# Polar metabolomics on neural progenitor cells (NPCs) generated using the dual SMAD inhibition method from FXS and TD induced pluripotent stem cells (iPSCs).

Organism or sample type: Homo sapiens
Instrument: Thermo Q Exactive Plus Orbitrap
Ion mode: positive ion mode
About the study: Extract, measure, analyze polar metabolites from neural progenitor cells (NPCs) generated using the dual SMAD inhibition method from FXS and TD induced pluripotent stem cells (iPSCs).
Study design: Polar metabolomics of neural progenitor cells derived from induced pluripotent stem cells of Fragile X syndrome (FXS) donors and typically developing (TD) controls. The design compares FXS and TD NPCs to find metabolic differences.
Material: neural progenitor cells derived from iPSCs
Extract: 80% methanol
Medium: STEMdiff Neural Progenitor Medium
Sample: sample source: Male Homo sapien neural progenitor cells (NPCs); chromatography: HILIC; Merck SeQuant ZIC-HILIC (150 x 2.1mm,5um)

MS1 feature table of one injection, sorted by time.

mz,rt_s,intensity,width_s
178.071,573,2.4e5,29
248.087,573,2.1e5,11
476.827,573,1.9e5,14
573.820,573,1.7e5,14
140.011,573,1.7e5,10
658.742,573,1.7e5,10
268.048,573,1.3e5,11
288.084,573,1.2e5,9
353.920,573,1.2e5,20
653.786,573,1.1e5,11
636.759,573,1.0e5,9
190.071,573,7.3e4,24
308.072,573,6.2e4,19
493.854,573,6.1e4,10
362.211,573,4.8e4,20
414.884,574,3.3e5,24
276.155,574,3.3e5,11
109.029,574,2.8e5,10
461.919,574,2.1e5,16
283.019,574,1.6e5,17
654.770,574,1.2e5,17
256.048,574,1.1e5,11
220.118,574,8.6e4,133
305.109,574,8.1e4,10
357.056,574,7.6e4,6
290.146,574,7.4e4,10
395.877,574,7.2e4,11
191.093,574,5.4e4,14
150.027,574,5.1e4,16
127.050,574,5.0e4,26
454.816,575,7.1e4,14
153.091,575,5.9e4,48
97.065,575,5.1e4,29
225.196,575,4.6e4,13
308.076,575,4.5e4,13
248.076,577,5.0e5,20
106.050,577,2.6e5,19
396.861,577,1.6e5,23
306.095,577,1.4e5,19
578.775,577,1.4e5,19
219.134,577,6.8e4,9
482.997,577,5.5e4,9
195.138,577,5.2e4,44
272.053,577,4.7e4,9
357.934,578,3.0e5,27
460.824,578,1.8e5,17
379.916,578,7.7e4,14
171.005,578,7.3e4,7
500.023,578,6.5e4,9
228.196,578,5.6e4,11
176.092,578,5.0e4,19
107.086,578,4.7e4,23
227.200,578,4.1e4,27
186.008,578,4.0e4,10
319.072,580,6.6e5,10
134.027,580,1.3e5,13
498.809,580,1.2e5,19
456.840,580,1.1e5,24
341.054,580,1.1e5,9
186.222,580,4.8e4,14
197.154,580,4.6e4,13
81.070,580,4.4e4,17
152.107,580,4.0e4,10
256.928,581,5.0e5,23
267.064,581,7.9e4,16
176.962,581,7.6e4,9
278.994,581,5.8e4,7
234.077,581,5.6e4,21
245.056,583,2.0e5,13
243.026,583,1.7e5,21
186.112,583,5.4e4,31
232.169,583,4.1e4,14
389.345,583,3.8e4,9
358.876,584,2.9e5,20
206.055,584,9.6e4,19
262.139,584,9.3e4,17
262.907,584,8.4e4,14
261.037,584,8.0e4,19
411.114,584,7.6e4,9
150.103,584,6.4e4,34
418.843,584,6.2e4,11
376.971,584,5.9e4,9
167.082,584,5.3e4,10
284.295,584,4.3e4,9
142.948,585,3.7e5,20
112.051,585,3.0e5,13
346.041,585,1.9e5,9
292.103,585,1.8e5,11
380.858,585,1.5e5,14
436.866,585,1.3e5,17
469.050,585,1.1e5,7
316.894,585,8.9e4,16
219.005,585,7.5e4,9
304.161,585,6.5e4,11
320.021,585,6.0e4,17
277.103,587,2.7e5,19
278.910,587,2.2e5,14
394.091,587,1.0e5,13
313.029,587,7.9e4,10
111.044,587,5.2e4,36
251.185,587,4.6e4,16
300.217,587,4.5e4,43
205.082,588,2.5e5,13
104.111,588,2.5e5,17
104.110,588,1.9e5,17
104.102,588,8.1e4,20
193.108,588,6.6e4,50
174.112,588,4.7e4,19
181.097,588,4.3e4,23
259.957,588,3.4e4,10
273.037,590,2.2e5,13
291.119,590,1.1e5,11
408.272,590,8.3e4,292
188.092,590,5.0e4,27
223.173,590,5.0e4,24
461.188,591,1.5e5,16
747.908,591,9.8e4,24
336.105,591,9.6e4,9
360.140,591,5.2e4,9
114.128,591,4.9e4,10
141.091,591,4.7e4,30
115.050,591,4.3e4,13
725.926,593,3.5e5,17
220.009,593,3.0e5,10
567.970,593,2.1e5,19
181.001,593,8.4e4,6
165.091,593,5.6e4,44
90.092,594,6.4e5,206
705.023,594,1.6e5,7
105.104,594,1.4e5,14
553.061,594,1.3e5,21
184.067,594,1.1e5,14
212.212,594,5.9e4,36
649.021,594,5.7e4,11
122.097,594,5.2e4,36
546.999,595,1.1e5,14
165.077,595,7.4e4,185
423.118,595,6.0e4,6
586.976,595,5.2e4,9
95.050,595,3.7e4,11
627.949,597,5.5e5,17
348.070,597,1.3e5,19
912.005,597,1.1e5,10
298.114,597,1.1e5,7
212.085,597,8.9e4,31
257.153,597,8.4e4,23
292.982,597,5.9e4,7
176.143,597,5.3e4,33
298.059,597,5.0e4,7
171.138,597,4.7e4,10
337.171,598,6.4e5,13
589.044,598,4.0e5,16
262.050,598,3.6e5,17
359.085,598,2.5e5,9
348.140,598,2.3e5,20
97.029,598,2.1e5,13
567.062,598,1.5e5,10
388.181,598,1.4e5,20
214.099,598,1.2e5,21
612.120,598,1.2e5,11
290.146,598,6.0e4,9
169.122,598,4.5e4,11
150.091,598,3.9e4,7
222.116,600,6.0e5,120
214.091,600,5.8e5,84
176.038,600,4.1e5,10
267.174,600,1.9e5,62
426.991,600,1.3e5,17
551.951,600,1.1e5,13
212.106,600,8.3e4,13
213.094,600,7.3e4,26
647.936,600,6.7e4,14
284.961,600,5.6e4,10
126.128,600,5.5e4,30
224.112,600,5.4e4,6
200.164,600,5.0e4,21
708.256,600,4.9e4,6
191.066,601,5.2e5,11
617.948,601,5.2e5,16
366.096,601,2.7e5,9
311.090,601,1.9e5,11
398.068,601,1.3e5,9
274.014,601,1.2e5,17
157.170,601,4.3e4,17
163.098,603,1.5e5,36
139.098,603,1.3e5,36
309.165,603,1.2e5,14
611.026,603,8.1e4,7
649.931,603,6.5e4,17
551.968,603,5.7e4,10
285.200,603,5.3e4,23
213.048,603,5.1e4,6
123.081,603,5.0e4,11
107.071,603,4.6e4,10
618.073,604,3.4e5,16
319.113,604,3.2e5,10
364.171,604,2.6e5,10
617.697,604,1.6e5,10
706.511,604,1.4e5,14
126.092,604,6.6e4,17
